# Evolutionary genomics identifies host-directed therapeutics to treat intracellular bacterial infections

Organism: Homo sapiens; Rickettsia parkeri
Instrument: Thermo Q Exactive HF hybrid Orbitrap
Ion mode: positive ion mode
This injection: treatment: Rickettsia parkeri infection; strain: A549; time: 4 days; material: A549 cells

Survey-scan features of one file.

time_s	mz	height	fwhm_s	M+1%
696	800.7283	1.5e6	5	58
697	965.8740	6.3e6	15	-
697	991.8879	2.6e6	8	-
697	615.5713	1.1e6	8	53
697	897.8276	1.0e6	5	73
697	996.8931	5.8e6	11	72
697	1023.9102	1.9e6	10	-
697	1016.9009	1.2e6	13	74
698	850.8231	6.9e6	9	57
698	1086.9427	3.5e6	8	59
698	1024.9666	1.1e6	8	-
698	876.8393	6.7e6	8	59
698	1022.9082	2.7e6	9	-
698	1019.9694	1.5e6	7	-
698	963.9070	1.3e6	8	-
698	1046.9107	1.1e6	8	68
699	989.9288	2.7e6	9	-
699	953.7945	1.4e6	7	-
699	959.7680	1.3e6	2	-
699	1112.9576	1.1e6	9	-
699	659.5976	1.0e6	6	-
700	233.2115	2.0e6	7	-
700	976.9269	7.6e6	6	60
700	233.4623	1.3e6	8	-
701	963.8356	1.0e7	9	-
701	937.8199	9.5e6	9	57
701	990.9401	8.2e6	6	63
701	988.9229	5.4e6	8	-
701	1070.9964	3.1e6	10	-
701	239.7231	2.4e6	6	25
701	239.7153	2.4e6	8	-
701	233.2190	2.1e6	6	26
701	239.9738	1.8e6	6	-
701	233.4699	1.3e6	6	-
701	246.2272	1.1e6	8	-
701	633.5817	1.0e6	5	47
701	1005.8225	1.0e6	8	-
701	911.8037	3.4e6	7	-
701	902.8562	3.4e6	12	69
701	520.5093	3.1e6	111	-
701	301.7975	1.8e6	8	-
701	880.8320	1.7e6	6	54
701	979.8093	1.4e6	9	64
701	605.5502	1.4e6	7	56
702	239.9660	1.7e6	8	-
702	964.8349	7.1e6	8	30
702	246.2191	1.3e6	9	32
702	537.5363	1.3e6	11	-
702	987.9070	1.1e7	9	-
702	1068.9896	1.0e7	9	71
702	1054.9743	8.5e6	10	75
703	912.8033	1.5e6	7	-
703	1071.9992	1.2e6	7	-
703	966.8849	5.8e6	17	73
703	301.7880	2.0e6	8	-
703	939.8217	1.7e6	5	-
703	1048.9258	1.2e6	14	-
704	989.8515	5.9e6	10	69
704	565.5676	1.0e6	6	39
705	1095.0053	3.3e6	12	80
705	1080.9891	3.0e6	11	82
706	928.8716	2.5e6	10	64
706	1015.8674	2.4e6	11	60
707	1060.9273	1.1e7	6	71
708	923.9190	2.0e6	5	-
708	921.9062	1.2e6	5	-
708	954.8858	1.1e6	10	-
708	935.9204	8.1e6	5	33
708	950.9388	2.8e6	5	-
708	617.5870	1.9e6	6	51
708	951.8361	1.3e6	7	-
708	920.9012	1.2e6	4	-
709	847.8114	3.3e6	5	74
709	591.5713	1.1e7	5	47
709	869.7936	7.4e6	6	58
709	563.5399	3.5e6	6	-
709	922.9159	3.2e6	5	-
709	873.8282	2.1e6	5	65
709	843.7771	1.8e6	5	67
709	977.8515	1.3e6	7	79
709	991.8887	1.2e6	4	-
709	1041.8817	1.2e6	10	66
710	934.9172	1.1e7	5	-
710	565.5548	9.0e6	4	42
710	949.9360	8.4e6	5	-
710	895.8092	5.1e6	7	59
710	908.9010	3.1e6	4	62
710	537.5239	1.8e6	5	-
710	990.8862	1.2e6	4	-
710	538.5271	1.1e6	3	-
710	821.7954	1.1e6	5	62
710	974.9489	7.0e6	7	76
710	960.9329	6.8e6	5	81
710	369.3516	3.1e6	5	30
710	986.9490	2.4e6	4	96
710	1107.0051	1.4e6	9	82
710	750.7132	1.2e6	2	30
711	1062.9409	9.7e6	16	77
711	920.8594	4.9e6	7	63
711	564.5435	1.6e6	6	-
